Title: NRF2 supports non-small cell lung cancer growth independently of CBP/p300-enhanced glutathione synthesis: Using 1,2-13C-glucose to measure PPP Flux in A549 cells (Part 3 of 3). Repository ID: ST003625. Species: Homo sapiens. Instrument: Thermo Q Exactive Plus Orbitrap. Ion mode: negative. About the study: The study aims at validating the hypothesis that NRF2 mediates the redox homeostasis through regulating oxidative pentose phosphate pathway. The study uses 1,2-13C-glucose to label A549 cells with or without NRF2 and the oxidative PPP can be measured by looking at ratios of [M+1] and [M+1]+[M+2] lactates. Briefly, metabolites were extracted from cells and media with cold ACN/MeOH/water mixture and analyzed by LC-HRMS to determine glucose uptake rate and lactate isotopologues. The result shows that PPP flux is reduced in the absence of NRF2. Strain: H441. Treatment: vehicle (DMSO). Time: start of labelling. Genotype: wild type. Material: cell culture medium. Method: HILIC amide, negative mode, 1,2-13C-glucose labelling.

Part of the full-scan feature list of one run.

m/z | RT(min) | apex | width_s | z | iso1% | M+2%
441.979 | 1.11 | 2.8e5 | 3 | 1 | 32 | 31
437.970 | 1.11 | 1.9e5 | 5 | - | - | -
110.974 | 1.11 | 1.4e5 | 4 | - | - | -
213.882 | 1.11 | 1.0e5 | 3 | - | - | -
606.850 | 1.11 | 9.5e4 | 6 | - | - | -
150.055 | 1.11 | 9.3e4 | 2 | - | - | -
198.850 | 1.11 | 8.8e4 | 3 | - | - | -
363.006 | 1.11 | 8.2e5 | 2 | 1 | 17 | 14
136.890 | 1.11 | 3.0e5 | 6 | - | - | -
231.943 | 1.11 | 1.9e5 | 3 | - | - | -
348.990 | 1.11 | 1.7e5 | 4 | - | - | -
63.991 | 1.11 | 1.3e5 | 5 | - | - | -
115.919 | 1.11 | 1.0e5 | 3 | - | - | -
360.972 | 1.11 | 8.5e4 | 3 | - | - | -
62.984 | 1.11 | 8.3e4 | 5 | - | - | -
125.060 | 1.11 | 6.3e4 | 7 | - | - | -
197.852 | 1.11 | 6.0e4 | 2 | - | - | -
223.872 | 1.12 | 2.0e5 | 3 | - | - | -
196.852 | 1.12 | 1.9e5 | 4 | - | - | -
147.962 | 1.12 | 9.4e4 | 7 | - | - | -
243.899 | 1.12 | 6.1e5 | 3 | - | - | -
436.970 | 1.12 | 5.5e5 | 6 | - | - | -
221.874 | 1.12 | 3.0e5 | 3 | - | - | -
132.867 | 1.12 | 2.2e5 | 8 | - | - | -
240.902 | 1.12 | 2.1e5 | 3 | - | - | -
129.990 | 1.12 | 2.0e5 | 4 | - | - | -
199.144 | 1.12 | 1.9e5 | 3 | - | - | -
229.919 | 1.12 | 7.0e4 | 2 | - | - | -
418.959 | 1.12 | 5.7e4 | 1 | - | - | -
161.913 | 1.13 | 9.5e5 | 3 | - | - | -
259.166 | 1.13 | 6.3e5 | 2 | 1 | 10 | -
245.894 | 1.13 | 2.3e5 | 3 | - | - | -
313.239 | 1.13 | 1.3e5 | 5 | - | - | -
162.913 | 1.13 | 1.3e5 | 3 | - | - | -
287.197 | 1.13 | 1.2e5 | 3 | - | - | -
307.155 | 1.13 | 9.7e4 | 2 | - | - | -
378.250 | 1.13 | 9.5e4 | 2 | - | - | -
604.851 | 1.13 | 9.4e4 | 6 | - | - | -
283.191 | 1.13 | 9.0e4 | 6 | - | - | -
256.192 | 1.13 | 8.5e4 | 3 | - | - | -
316.921 | 1.13 | 7.4e4 | 3 | - | - | -
132.899 | 1.13 | 6.0e4 | 6 | - | - | -
560.876 | 1.13 | 2.4e5 | 6 | - | - | -
245.150 | 1.13 | 1.5e5 | 2 | - | - | -
135.894 | 1.13 | 1.2e5 | 5 | - | - | -
222.952 | 1.13 | 8.3e4 | 4 | - | - | -
159.918 | 1.13 | 7.6e4 | 2 | - | - | -
401.899 | 1.13 | 6.6e4 | 2 | - | - | -
295.078 | 1.13 | 6.1e4 | 1 | - | - | -
200.128 | 1.13 | 1.4e5 | 3 | - | - | -
61.019 | 1.13 | 1.3e5 | 2 | - | - | -
144.110 | 1.13 | 9.8e4 | 4 | - | - | -
219.977 | 1.13 | 9.1e4 | 4 | - | - | -
178.839 | 1.13 | 7.5e4 | 6 | - | - | -
216.880 | 1.13 | 6.2e4 | 3 | - | - | -
134.893 | 1.14 | 8.2e5 | 2 | - | - | -
315.254 | 1.14 | 6.7e5 | 3 | 1 | 23 | -
194.855 | 1.14 | 2.7e5 | 4 | - | - | -
199.133 | 1.14 | 2.4e5 | 7 | - | - | -
464.083 | 1.14 | 1.3e5 | 2 | - | - | -
239.032 | 1.14 | 1.3e5 | 3 | - | - | -
360.990 | 1.14 | 8.0e4 | 3 | - | - | -
270.171 | 1.14 | 7.2e4 | 2 | - | - | -
147.945 | 1.14 | 5.9e4 | 6 | - | - | -
201.149 | 1.14 | 5.7e4 | 2 | - | - | -
209.118 | 1.14 | 1.2e6 | 3 | 1 | 17 | -
285.029 | 1.14 | 9.3e5 | 3 | - | - | -
249.100 | 1.14 | 5.0e5 | 5 | - | - | -
401.088 | 1.14 | 4.5e5 | 3 | 1 | 23 | -
245.015 | 1.14 | 3.3e5 | 3 | - | - | -
271.013 | 1.14 | 2.7e5 | 2 | - | - | -
213.149 | 1.14 | 2.2e5 | 5 | - | - | -
253.144 | 1.14 | 2.0e5 | 3 | - | - | -
438.967 | 1.14 | 1.8e5 | 5 | - | - | -
122.024 | 1.14 | 1.2e5 | 2 | - | - | -
287.025 | 1.14 | 1.1e5 | 3 | - | - | -
329.099 | 1.14 | 8.0e4 | 4 | - | - | -
111.019 | 1.14 | 7.5e4 | 5 | - | - | -
308.010 | 1.15 | 9.7e5 | 3 | - | - | -
289.024 | 1.15 | 8.9e5 | 2 | - | - | -
382.012 | 1.15 | 6.9e5 | 3 | 1 | 23 | 18
377.004 | 1.15 | 5.4e5 | 3 | 1 | 27 | 18
301.005 | 1.15 | 3.9e5 | 2 | - | - | -
358.993 | 1.15 | 3.6e5 | 3 | - | - | -
457.005 | 1.15 | 3.2e5 | 3 | - | - | -
342.943 | 1.15 | 1.7e5 | 2 | - | - | -
281.991 | 1.15 | 1.6e5 | 3 | - | - | -
290.023 | 1.15 | 1.6e5 | 3 | - | - | -
387.254 | 1.15 | 1.4e5 | 3 | 1 | 37 | -
60.031 | 1.15 | 1.3e5 | 6 | - | - | -
242.007 | 1.15 | 1.3e5 | 3 | - | - | -
394.844 | 1.15 | 8.5e4 | 9 | - | - | -
357.011 | 1.15 | 7.5e4 | 2 | - | - | -
462.005 | 1.15 | 6.3e4 | 2 | - | - | -
111.007 | 1.15 | 6.1e4 | 7 | - | - | -
327.021 | 1.15 | 5.8e4 | 2 | - | - | -
143.107 | 1.15 | 1.0e6 | 4 | - | - | -
244.017 | 1.15 | 4.1e5 | 3 | 1 | 23 | -
168.019 | 1.15 | 2.3e5 | 2 | - | - | -
60.019 | 1.15 | 2.2e5 | 2 | - | - | -
